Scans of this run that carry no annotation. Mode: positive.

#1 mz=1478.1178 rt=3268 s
693.637|999
692.647|954
785.722|931
784.650|580
786.666|257
694.694|206
799.632|172
746.664|155
798.645|149
968.713|149
732.664|127
707.663|99
967.770|93
1418.147|91

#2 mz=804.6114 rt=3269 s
761.580|999
745.490|967
500.340|351
184.094|296
522.230|269
198.234|259
663.607|251
675.839|235
786.844|235
649.698|211
642.875|200
365.213|141
457.072|137
681.541|128

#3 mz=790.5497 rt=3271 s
184.009|999
605.668|551
550.413|155
649.560|85
747.531|48
731.558|23
480.481|22
491.269|20
606.516|15

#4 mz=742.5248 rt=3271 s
184.071|999
601.511|819
95.084|104
265.249|78
109.100|64
263.233|62
135.115|48
123.115|44
121.100|44
306.275|36
97.100|32
339.285|28
337.269|27
149.130|27

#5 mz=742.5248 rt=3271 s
184.004|999
601.681|437
457.036|83
459.280|70
730.081|58
684.674|58
199.860|45
199.037|37
367.391|36
416.931|31
343.050|31
453.924|31
359.363|30
287.756|28

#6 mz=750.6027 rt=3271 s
184.071|999
185.074|326
186.075|314
187.078|67
652.470|20
124.998|19
360.256|18
95.084|17
188.080|14
145.098|13
609.515|12
362.270|12
361.260|11
97.100|11

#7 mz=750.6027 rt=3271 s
184.020|999
186.116|726
653.331|450
185.060|385
637.364|290
663.426|276
390.303|195
566.904|194
565.765|190
739.236|177
626.627|113
421.958|111
731.688|110
438.169|106

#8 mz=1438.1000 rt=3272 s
692.657|999
746.635|805
760.652|152
929.763|124
706.627|118
747.615|118
691.651|91
690.615|72
1379.244|46
875.673|30
748.595|29
693.630|20
761.743|19
831.727|15

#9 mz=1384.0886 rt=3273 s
692.639|999
706.633|155
693.609|105
691.825|95
875.686|84
690.640|53
1325.098|32
694.604|26
705.664|18
777.745|13
816.668|13
874.793|12

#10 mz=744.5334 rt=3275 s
184.071|999
603.517|237
185.074|129
602.514|34
186.075|33
601.510|19
124.998|12

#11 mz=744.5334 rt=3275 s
603.569|999
183.951|317
602.546|171
601.642|90
184.941|47
744.526|18
684.546|15
701.401|11
647.552|11

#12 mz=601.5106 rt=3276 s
95.084|999
109.100|559
121.100|420
135.115|337
93.069|337
97.100|267
107.084|261
123.115|242
149.130|148
133.099|132
91.053|131
119.084|99
137.131|92
111.115|92

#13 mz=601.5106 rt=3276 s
265.242|999
319.243|966
263.221|735
320.309|256
321.353|241
266.194|208
527.557|200
528.559|182
245.203|177
264.326|174
149.172|160
163.164|153
247.299|144
545.524|122

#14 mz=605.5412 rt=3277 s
605.542|999
95.084|423
109.100|307
97.100|242
265.249|214
121.100|189
135.115|180
123.115|146
111.115|123
247.239|88
149.130|81
267.265|73
137.130|68
107.084|53

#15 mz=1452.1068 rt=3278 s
692.577|999
693.598|955
759.598|728
758.611|603
760.594|183
773.630|171
694.589|151
772.639|140
942.683|126
706.635|120
707.631|103
941.665|80
1392.096|65
774.581|46

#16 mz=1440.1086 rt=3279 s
692.605|999
693.616|995
747.619|783
746.592|624
694.608|180
761.609|164
748.601|155
760.655|125
707.623|114
930.695|110
706.621|100
1380.026|75
929.682|62
1381.095|39

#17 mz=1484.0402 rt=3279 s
792.618|999
692.574|913
693.564|699
601.587|479
791.614|435
602.548|426
743.565|404
742.503|402
694.559|347
790.594|286
793.621|233
768.623|225
975.676|160
706.610|143

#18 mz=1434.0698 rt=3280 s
742.613|999
692.541|775
716.610|351
717.581|332
718.613|266
756.672|160
706.672|126
1375.031|111
925.725|104
731.699|78
875.753|51
741.255|44
900.653|39
743.536|37

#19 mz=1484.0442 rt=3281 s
601.576|999
742.585|712
692.623|161
693.609|125
791.655|109
790.594|90
792.712|78
768.649|41
602.308|28
804.903|26
694.698|21
806.724|18
707.713|18
974.635|18

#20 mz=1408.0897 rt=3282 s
692.611|999
716.632|684
730.715|138
706.570|102
899.676|88
1349.120|50
875.729|45
693.320|34
717.640|29
690.782|26
718.745|13
715.683|11

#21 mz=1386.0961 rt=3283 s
693.626|999
692.622|768
694.601|286
707.613|155
706.599|116
876.720|86
875.782|59
1326.083|44
708.633|42
1327.096|34
877.643|31
778.763|15
816.629|12

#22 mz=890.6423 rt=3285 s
872.766|999
831.677|369
830.670|338
835.353|252
707.577|205
548.655|185
873.683|135
566.613|125
706.210|86
849.477|82
779.566|78
526.393|72
626.197|71
759.518|50

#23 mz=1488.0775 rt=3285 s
742.664|999
784.731|863
772.699|841
704.707|598
716.625|543
730.599|450
746.646|434
796.722|357
692.693|326
967.762|251
758.744|211
1429.123|175
794.702|168
968.778|159

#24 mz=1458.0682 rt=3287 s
716.653|999
742.677|905
601.580|778
766.728|672
692.628|551
575.559|517
768.697|109
715.720|107
780.725|97
690.732|91
1399.196|87
949.799|72
706.726|72
899.903|71

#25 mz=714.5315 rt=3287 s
655.458|999
509.486|386
714.531|289
146.980|226
184.071|134
531.467|113
654.432|10

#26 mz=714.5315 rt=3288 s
655.491|999
184.089|74
654.706|72
685.756|33
509.712|26
229.141|22
311.370|15
656.391|15
410.025|11
627.816|10

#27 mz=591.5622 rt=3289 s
309.177|999
253.315|676
323.312|639
265.255|474
281.259|312
291.358|290
197.250|232
141.168|224
155.099|149
321.183|145
233.217|134
169.135|133
123.137|121
307.130|108

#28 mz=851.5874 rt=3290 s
808.625|999
809.763|843
229.152|646
846.285|519
309.679|505
791.298|452
645.868|325
833.629|323
764.743|307
834.390|288
416.340|278
683.649|272
274.735|254
604.744|251

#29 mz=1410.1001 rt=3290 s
692.585|999
693.615|754
717.589|568
716.598|465
718.591|401
694.632|146
706.685|125
731.657|118
707.619|99
730.636|95
900.691|76
1350.187|71
732.694|61
875.674|59

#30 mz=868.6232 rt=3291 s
183.981|999
809.636|691
563.625|399
584.111|390
808.760|317
626.173|246
504.431|211
601.764|211
794.619|192
810.713|169
530.118|166
616.509|149
584.869|142
850.330|132

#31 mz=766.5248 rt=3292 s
184.070|999
339.284|316
625.509|294
95.084|63
203.176|60
119.084|49
265.249|46
121.100|46
135.115|41
133.099|38
330.274|36
91.053|35
105.068|33
109.100|32

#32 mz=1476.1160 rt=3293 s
692.640|999
784.607|826
798.664|173
758.764|139
967.713|125
706.650|102
759.670|100
717.639|90
716.636|86
718.699|72
1417.242|62
785.621|57
875.494|52
691.722|45

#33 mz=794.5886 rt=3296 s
735.526|999
184.004|723
185.006|178
611.594|173
653.621|89
186.022|68
283.286|18
652.557|14
736.601|13

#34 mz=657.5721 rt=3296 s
657.572|999
95.084|750
93.069|538
109.100|480
121.100|414
107.084|395
135.115|320
123.115|259
97.100|247
205.192|180
91.053|176
105.069|170
111.115|128
119.084|125

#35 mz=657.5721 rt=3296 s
373.276|999
341.296|552
317.244|306
299.189|299
205.172|234
267.310|202
583.614|130
291.280|93
601.674|92
201.070|91
187.077|90
229.087|87
565.799|85
247.245|84

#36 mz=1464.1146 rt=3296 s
692.633|999
772.643|811
746.628|393
718.623|290
747.634|259
717.628|232
716.628|209
786.648|186
706.652|138
955.716|109
760.672|72
1405.125|69
748.677|56
773.620|49

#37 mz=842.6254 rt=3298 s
184.082|999
657.663|354
783.806|332
656.901|257
560.376|242
782.580|238
824.896|217
464.397|195
597.464|189
490.388|167
772.674|158
184.903|153
781.714|118
308.011|116

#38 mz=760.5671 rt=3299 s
184.061|999
186.150|165
185.035|141
521.413|55
416.242|45
498.224|29
736.640|29
741.684|27
253.928|22
494.450|21
197.853|15
435.437|15
367.219|15
633.995|13

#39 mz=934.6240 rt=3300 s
548.511|999
879.729|938
874.568|676
488.291|581
876.884|506
772.543|503
737.574|495
820.731|493
902.938|488
550.522|463
924.928|462
426.100|419
596.578|405
566.362|389

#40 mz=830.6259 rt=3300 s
771.426|999
534.252|696
647.653|535
520.266|448
535.258|280
813.268|272
184.023|164
775.527|164
437.339|154
574.603|145
772.347|145
533.275|129
669.536|95
519.435|85

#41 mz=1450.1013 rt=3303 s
692.540|999
758.601|699
718.652|220
732.698|172
772.695|131
706.525|114
941.776|104
733.556|89
1391.156|81
732.004|69
717.647|63
716.595|54
746.674|46
693.387|45

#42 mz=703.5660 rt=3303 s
184.034|999
643.578|373
572.551|326
603.869|248
427.863|246
145.927|222
685.711|211
675.564|199
689.172|196
657.571|160
596.633|160
367.134|107
454.468|95
576.139|80

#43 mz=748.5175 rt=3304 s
364.246|999
385.286|408
730.527|144
607.522|42
266.286|30
364.881|28
184.076|26
508.319|17

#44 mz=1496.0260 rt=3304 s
748.599|999
749.566|981
364.249|377
971.853|252
385.309|162
747.945|119
365.329|117
607.524|86
970.818|82
608.624|78
731.696|77
386.406|67
730.620|61
704.661|56

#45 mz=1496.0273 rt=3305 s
748.519|999
364.224|170
970.701|158
385.176|128
607.632|95
730.671|49
792.642|41
704.669|36
746.983|26
780.728|19
716.656|17
508.223|15
749.399|13
806.808|10

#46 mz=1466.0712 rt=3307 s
693.597|999
692.607|992
719.631|861
773.641|807
772.642|619
718.631|611
747.645|546
746.599|475
774.649|240
694.676|208
786.669|193
748.550|176
761.676|176
720.639|167

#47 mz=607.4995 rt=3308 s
95.084|999
279.264|998
109.100|575
121.099|485
93.069|429
135.115|426
97.100|372
107.084|259
123.115|252
97.064|229
111.115|200
96.088|163
91.053|139
110.103|127

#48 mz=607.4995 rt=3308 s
279.278|999
267.235|267
589.609|114
268.308|99
269.282|75
309.330|65
533.583|61
291.280|51
247.246|46
248.272|41
551.446|40
173.165|40
237.273|36
225.111|35

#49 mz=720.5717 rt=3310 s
184.014|999
185.002|277
186.011|149

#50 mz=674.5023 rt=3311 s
364.250|999
311.262|212
656.559|151
390.269|73
336.241|71
339.384|20

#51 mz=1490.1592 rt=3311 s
718.632|999
772.646|766
773.699|156
786.650|139
732.635|134
748.679|123
717.769|123
601.616|120
955.703|104
742.559|98
716.663|90
1431.196|57
758.618|51
719.586|30

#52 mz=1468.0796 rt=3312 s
720.687|999
719.623|953
748.690|846
693.596|659
773.756|627
747.593|598
721.734|559
718.573|524
749.673|474
694.669|458
774.692|443
775.724|413
746.748|406
695.602|390

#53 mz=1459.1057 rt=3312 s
718.616|999
742.610|828
693.617|723
692.575|661
767.627|565
766.616|441
768.697|258
743.687|141
756.634|137
716.625|136
732.601|123
717.608|113
694.588|109
781.668|102

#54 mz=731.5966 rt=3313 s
184.023|999
713.747|254
268.207|228
688.625|195
504.415|129
266.142|111
548.935|105
533.543|103
606.487|97
534.449|82
277.220|72
225.782|68
192.148|47
643.178|42

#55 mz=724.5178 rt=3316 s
361.269|999
364.256|316
266.280|162
129.053|132
121.099|131
95.084|128
335.253|105
133.099|94
93.069|93
119.084|89
203.176|88
107.084|87
109.100|84
135.115|76

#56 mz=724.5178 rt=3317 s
364.298|999
600.361|754
694.381|512
627.685|405
389.338|388
492.597|350
705.593|347
461.523|270
577.842|212
584.219|206
326.042|150
256.773|125
415.679|105

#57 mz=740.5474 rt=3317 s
681.472|999
535.501|380
146.980|303
740.545|227
557.482|174
184.070|149
599.494|32
680.452|22
313.269|12

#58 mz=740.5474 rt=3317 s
681.515|999
680.501|353
682.586|102
679.564|65
667.621|23
534.683|16
183.866|16

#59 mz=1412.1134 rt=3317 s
719.609|999
693.548|905
718.599|687
692.591|609
720.625|256
694.549|242
733.657|158
732.676|130
707.586|127
1352.149|81
706.663|78
876.724|64
902.648|59
734.678|54

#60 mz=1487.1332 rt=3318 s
719.648|999
768.679|972
718.643|933
767.674|545
720.640|480
769.673|341
766.640|224
732.685|138
782.633|119
721.715|112
951.727|109
781.720|106
744.639|104
733.726|101

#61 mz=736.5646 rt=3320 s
184.057|999
612.738|619
185.135|321
186.129|169
613.550|132
611.497|40
446.977|34
516.579|30
367.414|19
601.444|16
719.730|15
419.182|13
435.753|13
665.082|12

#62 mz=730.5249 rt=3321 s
184.071|999
589.511|493
266.281|391
265.249|21
251.234|20
146.980|15
95.084|14
124.998|13
135.115|12
339.284|11

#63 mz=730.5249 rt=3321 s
266.265|999
267.275|201
605.521|155
606.591|152
607.559|74
589.656|70
687.623|68
268.279|65
515.578|59
420.271|56
702.333|49
269.243|41
566.573|39
583.534|37

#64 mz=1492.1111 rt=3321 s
719.628|999
718.647|872
773.650|727
772.618|637
774.654|181
720.646|173
734.641|170
787.702|151
732.595|144
758.669|136
956.733|123
786.643|122
733.645|113
955.695|77

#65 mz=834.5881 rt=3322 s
184.099|999
775.706|441
672.820|199
710.775|154
774.437|143
776.574|115
474.426|106
806.649|106
651.617|104
654.264|77
822.034|72
729.489|70
830.608|61
737.844|56

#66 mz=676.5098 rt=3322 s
312.257|999
311.254|664
313.260|645
184.070|258
365.260|141
535.504|95
266.280|84
366.264|82
364.256|77
267.285|71
121.099|59
95.085|58
268.287|57
97.100|52

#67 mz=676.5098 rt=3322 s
365.326|999
535.535|637
312.280|618
364.410|613
366.336|329
311.265|273
313.342|231
394.306|171
392.452|150
658.650|122
327.060|102
328.336|100
284.248|98
602.245|73

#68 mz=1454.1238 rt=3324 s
719.636|999
718.622|875
735.638|626
734.651|580
720.630|230
736.624|165
733.705|145
749.647|129
918.669|103
748.669|100
732.629|99
917.687|63
1394.155|60
1395.120|45

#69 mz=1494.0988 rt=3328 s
734.566|999
760.628|721
735.641|566
759.629|533
758.637|437
774.713|202
720.620|187
773.690|165
719.681|151
748.707|143
775.765|96
1434.248|86
749.692|83
718.683|81

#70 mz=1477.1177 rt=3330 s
734.651|999
744.637|941
743.646|703
735.625|630
742.658|582
718.630|546
760.600|337
748.579|189
758.641|172
917.615|121
736.581|113
719.589|106
757.681|97
774.742|86

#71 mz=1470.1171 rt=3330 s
735.599|999
734.663|906
736.573|216
749.591|159
748.610|128
918.666|64
917.694|42
1410.060|41
750.580|38
919.638|25
1411.133|23
820.691|16
819.731|14

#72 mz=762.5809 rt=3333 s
184.014|999
184.997|297
185.993|131

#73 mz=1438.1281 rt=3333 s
719.615|999
718.605|848
720.614|226
733.628|167
732.606|135
902.697|88
734.655|79
901.667|69
1378.133|47
704.564|43
903.676|33
1379.134|31
744.804|23
745.637|16

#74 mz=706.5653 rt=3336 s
582.922|999
583.589|974
581.541|567
561.711|436
560.621|252
280.263|206
266.170|202
320.200|181
584.637|172
183.996|153
492.049|119

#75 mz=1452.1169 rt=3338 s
718.601|999
734.567|647
748.618|132
692.588|119
732.650|102
760.592|95
917.679|95
717.983|68
1393.198|65
901.671|36
735.598|24
719.555|21
706.576|16
819.888|15

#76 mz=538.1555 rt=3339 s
149.043|999
301.055|868
299.057|783
283.044|761
281.047|638
417.029|515
346.969|398
300.058|353
282.048|323
151.039|293
167.053|209
361.021|178
344.971|164
221.081|160

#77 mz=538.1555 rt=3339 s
521.198|999
505.169|345
282.970|319
281.038|170
180.928|68
480.889|65
503.976|61
281.975|59
124.004|52
221.265|44
417.124|41
318.992|20
343.221|18
287.327|12

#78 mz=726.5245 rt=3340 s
362.272|999
363.275|672
361.269|541
365.260|355
119.084|285
364.257|284
267.284|239
203.177|231
366.263|229
129.053|218
266.280|208
95.084|202
91.053|191
204.180|188

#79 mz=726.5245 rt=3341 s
365.347|999
364.271|874
708.559|681
366.344|493
362.371|329
361.338|194
363.321|165
667.516|121
707.765|90
266.191|62
269.329|53
585.464|48
600.628|40
270.272|37

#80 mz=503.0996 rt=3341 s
281.002|999
221.104|455
443.242|377
415.080|352
341.107|252
444.301|101
239.095|74
501.577|56
235.069|39
192.803|28

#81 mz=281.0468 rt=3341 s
281.047|999
265.016|112
266.995|21
248.981|5

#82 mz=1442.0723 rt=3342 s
184.070|999
1298.619|121
185.074|115
1263.035|49
248.978|48
1268.849|46
753.585|43
1127.081|42
104.106|41
1395.314|41
1338.073|40
182.796|39
420.871|38
384.113|37

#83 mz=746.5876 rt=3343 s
183.984|999
184.984|218
703.464|128
186.071|58
704.503|23
623.615|15
386.210|13

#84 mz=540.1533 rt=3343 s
301.055|999
283.044|775
149.043|709
419.026|686
151.039|555
303.052|395
302.055|338
285.041|289
417.029|273
299.057|268
281.047|257
300.058|256
284.045|230
418.028|212

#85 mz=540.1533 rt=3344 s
523.172|999
507.107|318
283.087|105
284.081|43
285.016|43
282.077|23
281.018|18
506.200|13
521.746|12
419.139|10
507.762|10

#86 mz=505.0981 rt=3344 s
149.043|999
301.054|433
417.029|406
299.057|402
283.044|296
281.047|273
346.968|263
151.039|231
167.053|200
300.058|184
361.021|166
344.971|142
282.048|131
150.041|130

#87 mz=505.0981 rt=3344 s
283.055|999
281.051|698
417.044|563
282.052|330
343.002|279
221.090|158
223.056|117
416.073|88
341.098|77
342.063|49
222.050|48
415.146|38
147.083|33
298.969|30

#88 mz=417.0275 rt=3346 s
346.968|999
417.028|325
328.959|310
345.972|149
347.970|140
344.971|114
400.997|58
327.960|57
326.964|43
277.782|35
254.989|31
168.204|29
350.938|29
408.794|28

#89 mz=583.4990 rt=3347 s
279.264|999
95.084|378
93.069|310
121.099|300
97.063|287
109.100|278
107.084|206
135.115|190
583.499|177
91.053|162
119.084|157
97.100|155
105.068|112
133.100|98

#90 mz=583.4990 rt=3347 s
279.339|999
547.581|512
401.374|491
566.489|435
565.708|341
163.158|193
351.213|182
145.175|150
271.238|116
491.453|107
303.861|62

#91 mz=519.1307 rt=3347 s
299.057|999
281.047|930
149.043|760
344.972|359
415.029|262
359.023|161
167.053|155
221.081|102
341.015|95
326.961|87
225.041|76
223.060|66
147.065|59
405.452|41

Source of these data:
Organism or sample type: Homo sapiens
Instrument: LTQ Orbitrap Velos
Strain: Calu-3
Method: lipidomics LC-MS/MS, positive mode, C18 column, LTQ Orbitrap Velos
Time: 24 h
Treatment: pandemic H1N1 influenza virus (Cal04)
Material: cultured lung cells, lipid extract
Extract: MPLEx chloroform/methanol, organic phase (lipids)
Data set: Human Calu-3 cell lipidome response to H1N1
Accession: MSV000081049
